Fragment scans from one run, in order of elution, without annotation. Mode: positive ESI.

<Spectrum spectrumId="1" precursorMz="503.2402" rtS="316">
<m_z>85.0646 95.0846 109.1007 187.0816 231.1024 243.1382 253.1281 259.1333 271.1329 309.1875 327.1957 328.2028 329.2125 337.1847</m_z>
<h>90 60 55 58 245 58 130 82 95 77 999 279 210 58</h>
</Spectrum>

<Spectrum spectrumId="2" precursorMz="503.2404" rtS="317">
<m_z>95.0828 162.9193 207.1030 231.1018 231.1402 241.1173 243.1379 245.1198 271.1371 272.1320 285.1490 324.9126 327.1957 328.2001</m_z>
<h>79 46 63 131 108 69 43 76 145 53 53 45 999 263</h>
</Spectrum>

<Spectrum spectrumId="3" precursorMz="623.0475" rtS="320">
<m_z>331.9539 351.9607 353.9538 393.9725 413.9753 415.9742 455.9901 457.9839 475.9955 477.9894 478.9915 540.0067 541.0112 558.0178</m_z>
<h>117 69 62 174 115 160 161 60 161 384 53 999 100 324</h>
</Spectrum>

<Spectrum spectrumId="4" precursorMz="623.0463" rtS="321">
<m_z>331.9540 351.9598 353.9552 393.9698 413.9748 415.9748 455.9866 457.9781 475.9912 477.9899 540.0068 541.0079 558.0173</m_z>
<h>103 54 56 142 141 153 135 51 163 328 999 116 339</h>
</Spectrum>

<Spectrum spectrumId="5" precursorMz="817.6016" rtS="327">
<m_z>355.2636 356.2671 373.2741 374.2775 375.2803 391.2847</m_z>
<h>980 253 999 275 41 52</h>
</Spectrum>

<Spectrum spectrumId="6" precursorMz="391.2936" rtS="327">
<m_z>95.0855 105.0702 107.0858 119.0856 133.1021 145.1015 147.1168 157.1020 159.1168 161.1337 199.1483 213.1649 355.2635 356.2669</m_z>
<h>212 354 279 381 381 382 387 225 392 300 272 530 999 243</h>
</Spectrum>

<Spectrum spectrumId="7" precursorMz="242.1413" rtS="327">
<m_z>81.0700 91.0551 97.9678 105.0704 107.0861 131.0871 145.1009 170.0774 197.1072 203.1003 206.1167 215.1196 224.1245 233.1306</m_z>
<h>437 200 237 273 396 228 231 230 279 216 464 639 999 350</h>
</Spectrum>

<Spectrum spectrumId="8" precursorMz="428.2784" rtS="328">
<m_z>245.1534 355.2636 356.2673 373.2747</m_z>
<h>43 999 288 63</h>
</Spectrum>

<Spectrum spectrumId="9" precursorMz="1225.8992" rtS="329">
<m_z>355.2637 373.2747 374.2779 391.2854 799.5734 800.5776 817.5834 818.5867 819.5897</m_z>
<h>80 339 80 50 110 56 999 518 145</h>
</Spectrum>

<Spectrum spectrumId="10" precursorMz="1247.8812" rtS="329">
<m_z>431.2778 432.2814 632.4125 817.5823 818.5861 839.5639 840.5679 841.5707 855.5303</m_z>
<h>238 66 47 51 48 999 504 137 46</h>
</Spectrum>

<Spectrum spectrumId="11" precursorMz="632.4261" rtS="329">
<m_z>355.2639 356.2670 373.2744 374.2785 419.2661 428.2690 431.2783 437.2733 447.2424 465.2540 614.4013 623.9120</m_z>
<h>999 253 459 130 51 82 55 73 58 117 49 40</h>
</Spectrum>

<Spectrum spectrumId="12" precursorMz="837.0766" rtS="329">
<m_z>355.2639 373.2746 426.3219 431.2776 432.2809 449.2874 632.4122 632.9137 633.4158 817.5832</m_z>
<h>41 94 89 999 190 61 131 104 48 60</h>
</Spectrum>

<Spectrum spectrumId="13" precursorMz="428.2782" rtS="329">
<m_z>355.2639 356.2674 373.2733</m_z>
<h>999 273 70</h>
</Spectrum>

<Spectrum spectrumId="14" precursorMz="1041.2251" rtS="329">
<m_z>373.2733 632.4126 632.9133 633.4138 633.9168 817.5823 818.5887 836.5536 837.0554 837.5616 838.0590 855.5285 856.5284 857.5407</m_z>
<h>136 999 774 365 97 593 258 576 566 278 149 645 301 108</h>
</Spectrum>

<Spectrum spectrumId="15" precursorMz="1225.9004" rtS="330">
<m_z>355.2640 373.2742 374.2778 391.2852 799.5718 800.5756 817.5831 818.5863 819.5898</m_z>
<h>142 554 134 70 148 78 999 532 155</h>
</Spectrum>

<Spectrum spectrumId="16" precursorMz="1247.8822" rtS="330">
<m_z>431.2775 432.2809 817.5861 818.5860 839.5651 840.5698 841.5717</m_z>
<h>255 78 41 51 999 537 149</h>
</Spectrum>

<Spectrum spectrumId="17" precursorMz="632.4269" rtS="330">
<m_z>337.2532 355.2646 356.2672 357.2663 373.2745 374.2783 410.7584 419.2652 428.2702 431.2751 437.2728 447.2436 465.2514</m_z>
<h>55 999 206 49 449 102 56 50 75 43 54 66 128</h>
</Spectrum>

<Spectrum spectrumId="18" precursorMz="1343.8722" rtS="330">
<m_z>839.5637 840.5679 841.5714</m_z>
<h>999 499 135</h>
</Spectrum>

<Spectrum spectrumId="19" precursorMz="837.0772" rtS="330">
<m_z>426.3201 429.2503 431.2776 432.2801 449.2853</m_z>
<h>69 49 999 187 111</h>
</Spectrum>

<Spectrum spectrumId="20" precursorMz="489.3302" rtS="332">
<m_z>129.0695 141.0186 158.9803 160.9744 161.9780 162.9716 198.9922 277.0326 278.0443 279.0366 447.2453 465.2504 466.2665 487.3036</m_z>
<h>151 73 53 999 82 299 74 90 133 143 56 79 52 68</h>
</Spectrum>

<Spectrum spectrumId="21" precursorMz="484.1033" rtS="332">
<m_z>91.0552 129.0708 141.0181 158.9764 159.9796 160.9738 161.9754 162.9696 240.0725 275.0396 277.0374</m_z>
<h>51 338 53 999 87 676 44 78 61 367 168</h>
</Spectrum>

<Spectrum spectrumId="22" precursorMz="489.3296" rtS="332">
<m_z>90.9775 91.0522 129.0706 160.9729 162.9710 222.9527 277.0354 278.0420 279.0351 409.2002 447.2392 453.2599 465.2513 471.3180</m_z>
<h>84 97 367 999 254 98 237 128 268 82 93 94 135 94</h>
</Spectrum>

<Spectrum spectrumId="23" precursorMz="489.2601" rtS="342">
<m_z>81.0699 95.0856 193.1232 217.1234 231.1386 257.1539 271.1713 313.2169 314.2203 323.2011 325.2171</m_z>
<h>53 78 68 160 55 67 76 999 208 89 74</h>
</Spectrum>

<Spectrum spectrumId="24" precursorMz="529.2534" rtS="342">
<m_z>199.0222 313.2170 353.2092 354.2120</m_z>
<h>57 60 999 229</h>
</Spectrum>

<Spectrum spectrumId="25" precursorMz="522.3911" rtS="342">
<m_z>86.0957 132.1020 209.1346 213.1647 214.1448 227.1437 295.2423 313.2190 319.2409 337.2520 338.2546 350.1954 468.3481 469.3493</m_z>
<h>149 779 185 159 155 184 129 801 259 694 200 115 999 223</h>
</Spectrum>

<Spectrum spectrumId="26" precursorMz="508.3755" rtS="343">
<m_z>175.1117 193.1244 201.0904 213.1649 231.1356 253.1954 271.1726 313.2158 314.2206 325.2149 331.2263 379.3011 454.3321 489.2486</m_z>
<h>53 60 53 56 54 82 77 999 242 50 100 58 187 49</h>
</Spectrum>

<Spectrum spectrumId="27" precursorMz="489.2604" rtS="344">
<m_z>81.0702 95.0865 193.1231 201.0923 217.1228 219.1386 231.1381 257.1551 271.1700 313.2162 314.2209 323.1994 325.2153</m_z>
<h>75 65 74 47 145 46 71 69 82 999 270 90 123</h>
</Spectrum>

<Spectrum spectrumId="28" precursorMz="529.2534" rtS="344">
<m_z>199.0223 313.2141 353.2082 354.2107</m_z>
<h>72 55 999 210</h>
</Spectrum>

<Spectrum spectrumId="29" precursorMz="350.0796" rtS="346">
<m_z>129.0713 158.9766 159.9807 160.9738</m_z>
<h>201 999 86 546</h>
</Spectrum>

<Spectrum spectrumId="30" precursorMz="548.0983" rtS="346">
<m_z>199.0199 200.0244 221.0054 275.0428 277.0385 279.0271 314.9850 372.0524 373.0556 374.0518 375.0497 546.3107 548.1058</m_z>
<h>113 49 60 45 89 58 50 999 168 534 75 188 51</h>
</Spectrum>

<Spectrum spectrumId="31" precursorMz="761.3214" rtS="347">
<m_z>299.1401 300.1426 475.1711 476.1746</m_z>
<h>999 171 509 199</h>
</Spectrum>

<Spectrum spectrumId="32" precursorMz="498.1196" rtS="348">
<m_z>91.0545 129.0706 141.0188 158.9765 159.9798 160.9736 161.9772 206.0661 224.0763 275.0401 276.0429 277.0356</m_z>
<h>47 292 153 999 85 588 40 76 45 421 124 218</h>
</Spectrum>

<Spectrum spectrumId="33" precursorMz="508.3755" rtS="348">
<m_z>133.1009 145.0997 161.1325 185.1342 213.1660 225.1653 227.1791 241.1948 253.1972 255.2163 379.3017 380.3053 454.3337 455.3345</m_z>
<h>162 193 122 122 228 171 287 209 405 123 657 221 999 337</h>
</Spectrum>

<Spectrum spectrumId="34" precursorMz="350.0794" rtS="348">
<m_z>129.0697 139.0081 158.9762 159.9814 160.9739 166.0955 275.0375</m_z>
<h>112 63 999 111 413 54 61</h>
</Spectrum>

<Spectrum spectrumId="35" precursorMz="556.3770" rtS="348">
<m_z>120.0818 166.0865 209.1337 213.1648 227.1444 248.1292 293.2292 319.2440 320.2480 337.2509 338.2569 502.3345 503.3340 504.3381</m_z>
<h>481 999 287 223 224 219 92 272 105 725 186 522 227 92</h>
</Spectrum>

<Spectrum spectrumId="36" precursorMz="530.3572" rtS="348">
<m_z>129.0699 162.9682 224.9340 275.0372 277.0296 278.0465 279.0389 302.3394 353.2072 354.2110 413.2369 468.3415 495.3303 512.3291</m_z>
<h>845 880 461 887 999 664 615 447 943 601 664 559 426 608</h>
</Spectrum>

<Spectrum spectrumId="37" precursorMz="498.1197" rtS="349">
<m_z>91.0548 129.0700 141.0183 158.9765 159.9806 160.9735 162.9703 206.0656 224.0766 275.0391 276.0418 277.0346</m_z>
<h>55 297 164 999 56 571 42 49 47 355 63 226</h>
</Spectrum>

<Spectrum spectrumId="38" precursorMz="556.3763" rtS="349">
<m_z>120.0804 166.0867 167.0896 209.1343 213.1667 227.1435 248.1285 319.2439 320.2458 337.2520 338.2566 502.3303 503.3380 520.3436</m_z>
<h>512 975 149 245 129 231 113 370 159 999 245 640 209 114</h>
</Spectrum>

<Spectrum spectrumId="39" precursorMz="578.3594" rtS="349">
<m_z>142.9385 154.9314 161.1322 173.0004 204.0614 252.8723 387.0173 395.2244 396.2451 413.2452 414.2555 560.3311 561.3344 576.3133</m_z>
<h>999 339 261 225 231 218 218 845 251 483 278 533 325 255</h>
</Spectrum>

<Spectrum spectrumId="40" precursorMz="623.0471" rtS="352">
<m_z>331.9558 351.9605 393.9709 413.9780 415.9713 455.9890 475.9930 477.9908 540.0068 541.0079 558.0148 559.0200</m_z>
<h>82 70 138 81 126 160 155 311 999 162 302 54</h>
</Spectrum>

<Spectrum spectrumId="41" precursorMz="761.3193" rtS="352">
<m_z>299.1410 300.1426 475.1714 476.1764 585.2759</m_z>
<h>999 91 718 215 52</h>
</Spectrum>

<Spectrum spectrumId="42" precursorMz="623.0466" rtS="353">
<m_z>125.9907 289.9456 291.9424 331.9554 351.9641 393.9726 413.9731 415.9756 455.9903 475.9933 477.9880 540.0055 541.0089 558.0156</m_z>
<h>52 56 55 100 56 190 132 133 191 178 375 999 133 344</h>
</Spectrum>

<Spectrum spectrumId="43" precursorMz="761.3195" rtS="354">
<m_z>299.1390 300.1438 301.1428 475.1705 476.1752 477.1723</m_z>
<h>999 123 76 601 115 47</h>
</Spectrum>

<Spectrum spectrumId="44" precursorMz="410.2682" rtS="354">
<m_z>147.1150 161.1342 165.1289 167.1168 195.1356 213.1663 241.1589 328.7003 337.2530 338.2532 355.2598 356.2667 373.2723 392.2433</m_z>
<h>94 96 72 70 73 87 108 80 350 181 999 327 102 177</h>
</Spectrum>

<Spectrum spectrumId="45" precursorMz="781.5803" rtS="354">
<m_z>157.0854 309.1270 321.1187 337.2512 338.2572 355.2629 356.2655 373.2753 374.2774 391.2841 392.2845 485.1638 714.8312</m_z>
<h>42 83 68 87 72 829 220 999 246 544 101 49 43</h>
</Spectrum>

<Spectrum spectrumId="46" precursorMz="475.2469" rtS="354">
<m_z>82.9450 135.0026 161.1294 273.1027 313.1193 389.0163 429.2301 430.2384 438.2289 447.2421 448.2474 451.2334 465.2499</m_z>
<h>76 98 99 63 53 62 537 223 83 999 150 61 181</h>
</Spectrum>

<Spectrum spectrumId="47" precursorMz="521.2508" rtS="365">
<m_z>119.0856 123.0445 193.1237 217.1239 229.1223 231.1400 235.1710 299.2014 300.2047 327.1960 328.2011 329.2047 345.2053 346.2116</m_z>
<h>55 46 202 53 66 62 61 585 135 999 255 50 876 194</h>
</Spectrum>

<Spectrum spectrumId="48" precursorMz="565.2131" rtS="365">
<m_z>104.9942 221.0037 227.9536 300.2051 327.1947 345.2047 372.1968 389.1252 389.1710 390.1735 407.1812</m_z>
<h>67 109 54 64 107 171 63 54 999 339 54</h>
</Spectrum>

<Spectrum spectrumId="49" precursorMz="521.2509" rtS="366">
<m_z>119.0866 147.0818 165.0897 193.1238 207.1382 257.1203 299.2013 300.2037 327.1950 328.1990 345.2063 346.2106</m_z>
<h>61 56 46 211 43 53 811 184 999 181 718 174</h>
</Spectrum>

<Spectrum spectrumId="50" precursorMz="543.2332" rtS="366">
<m_z>181.0131 199.0253 217.0340 299.2016 364.1815 364.6770 367.1891 368.1895 369.2040 385.2003 419.1750 437.1893</m_z>
<h>41 138 48 80 77 84 999 235 73 44 52 44</h>
</Spectrum>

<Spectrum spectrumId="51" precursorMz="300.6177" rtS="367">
<m_z>70.0665 88.0754 95.0856 98.9740 106.0871 119.0860 193.1206 201.0888 210.0917 231.1390 257.1588 280.2618 284.2939 285.3009</m_z>
<h>219 230 296 999 470 290 233 276 219 447 279 296 290 316</h>
</Spectrum>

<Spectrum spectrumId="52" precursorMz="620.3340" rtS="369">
<m_z>289.9409 331.9565 351.9621 353.9554 393.9706 413.9779 415.9709 455.9874 475.9936 477.9899 478.9873 540.0078 541.0054 558.0183</m_z>
<h>49 91 104 50 102 115 136 160 202 438 45 999 110 281</h>
</Spectrum>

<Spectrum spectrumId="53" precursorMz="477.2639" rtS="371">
<m_z>395.2262 413.2366 414.2379 431.2481 432.2511 449.2568 450.2617 467.2666</m_z>
<h>142 244 42 649 229 999 308 171</h>
</Spectrum>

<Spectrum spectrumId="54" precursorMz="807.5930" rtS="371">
<m_z>357.2790 358.2830 415.2820 416.2860 417.2896 433.2927 434.2964 449.2580 805.5305</m_z>
<h>308 81 999 257 44 214 51 43 49</h>
</Spectrum>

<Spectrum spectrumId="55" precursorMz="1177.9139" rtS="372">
<m_z>357.2792 358.2825 375.2898 376.2925 393.2999 749.5704 785.5923 786.5957 787.5992</m_z>
<h>999 255 390 94 87 44 261 137 44</h>
</Spectrum>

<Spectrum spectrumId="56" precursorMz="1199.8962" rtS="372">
<m_z>357.2788 415.2825 416.2855 417.2899 433.2933 434.2965 611.4286 611.9293 807.5729 808.5782 809.5811</m_z>
<h>101 999 267 41 219 49 76 65 405 201 55</h>
</Spectrum>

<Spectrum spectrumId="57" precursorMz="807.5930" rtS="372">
<m_z>357.2791 358.2829 415.2822 416.2856 433.2931 434.2966 449.2582 805.5303</m_z>
<h>346 90 999 254 228 52 57 50</h>
</Spectrum>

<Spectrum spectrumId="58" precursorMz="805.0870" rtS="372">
<m_z>357.2795 358.2836 415.2824 416.2853 433.2926 434.2963 787.5228</m_z>
<h>402 103 999 199 217 46 41</h>
</Spectrum>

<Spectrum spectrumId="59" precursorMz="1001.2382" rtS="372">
<m_z>357.2803 358.2821 415.2827 611.4288 611.9293 778.0530 786.5601 787.0597 795.5617 796.0596 796.5627 804.5637 805.0667 805.5372</m_z>
<h>999 279 281 467 548 163 223 181 235 281 158 362 500 293</h>
</Spectrum>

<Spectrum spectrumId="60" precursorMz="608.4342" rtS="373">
<m_z>357.2796 358.2838 359.2834 415.2842 431.2482 449.2597 450.2598 467.2664</m_z>
<h>999 240 43 65 139 330 75 80</h>
</Spectrum>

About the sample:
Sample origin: Homo sapiens
Mass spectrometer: maXis
Preparation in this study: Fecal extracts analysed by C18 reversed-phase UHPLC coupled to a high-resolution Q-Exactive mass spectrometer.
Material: feces
Clinical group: Crohn's disease
Data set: IBD Severity Part 2 Human Samples
MassIVE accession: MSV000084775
